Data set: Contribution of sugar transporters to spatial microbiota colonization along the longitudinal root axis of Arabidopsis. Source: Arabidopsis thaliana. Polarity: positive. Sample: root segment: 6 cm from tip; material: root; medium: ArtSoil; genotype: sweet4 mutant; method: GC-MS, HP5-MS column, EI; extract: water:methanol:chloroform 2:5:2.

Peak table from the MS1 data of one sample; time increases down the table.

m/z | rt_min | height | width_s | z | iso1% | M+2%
197.0 | 20.15 | 2.8e3 | 2 | - | - | -
314.1 | 20.16 | 1.9e3 | 2 | - | - | -
221.0 | 20.33 | 2.6e3 | 2 | - | - | -
356.1 | 20.44 | 1.7e3 | 2 | - | - | -
361.2 | 20.45 | 2.5e3 | 3 | - | - | -
399.3 | 20.46 | 2.9e3 | 1 | 1 | 34 | 15
242.1 | 20.51 | 4.6e3 | 2 | - | - | -
361.1 | 20.52 | 3.8e3 | 2 | - | - | -
314.1 | 20.52 | 3.3e3 | 2 | - | - | -
169.0 | 20.52 | 1.8e3 | 4 | - | - | -
450.2 | 20.52 | 1.4e3 | 2 | - | - | -
451.1 | 20.53 | 2.1e3 | 2 | - | - | -
348.1 | 20.54 | 5.3e3 | 2 | 1 | 38 | 21
355.1 | 20.54 | 4.3e3 | 2 | 1 | 33 | 26
259.1 | 20.54 | 3.7e3 | 2 | 1 | 27 | -
166.1 | 20.57 | 2.3e3 | 2 | - | - | -
158.0 | 20.57 | 2.3e3 | 2 | - | - | -
112.1 | 20.57 | 1.1e4 | 2 | - | - | -
71.1 | 20.57 | 9.4e3 | 2 | - | - | -
70.1 | 20.57 | 9.3e3 | 2 | - | - | -
83.1 | 20.57 | 5.3e3 | 2 | - | - | -
98.1 | 20.57 | 4.3e3 | 2 | - | - | -
84.1 | 20.57 | 4.1e3 | 2 | - | - | -
157.0 | 20.57 | 2.2e3 | 5 | - | - | -
125.1 | 20.57 | 1.7e3 | 2 | - | - | -
82.0 | 20.57 | 1.7e3 | 2 | - | - | -
113.1 | 20.58 | 5.4e3 | 2 | 1 | 16 | -
143.1 | 20.58 | 4.6e3 | 2 | - | - | -
203.0 | 20.58 | 3.6e3 | 2 | - | - | -
139.1 | 20.58 | 3.5e3 | 2 | - | - | -
97.0 | 20.58 | 3.4e3 | 3 | - | - | -
297.2 | 20.58 | 3.3e3 | 2 | 1 | 24 | -
121.0 | 20.58 | 2.3e3 | 2 | 1 | 16 | -
202.0 | 20.58 | 1.7e3 | 3 | - | - | -
184.0 | 20.58 | 1.5e3 | 2 | - | - | -
129.0 | 20.58 | 6.4e3 | 2 | - | - | -
169.0 | 20.58 | 4.9e3 | 2 | - | - | -
271.1 | 20.58 | 4.7e3 | 2 | - | - | -
243.1 | 20.58 | 3.8e3 | 2 | 1 | 27 | -
189.0 | 20.58 | 3.0e3 | 3 | - | - | -
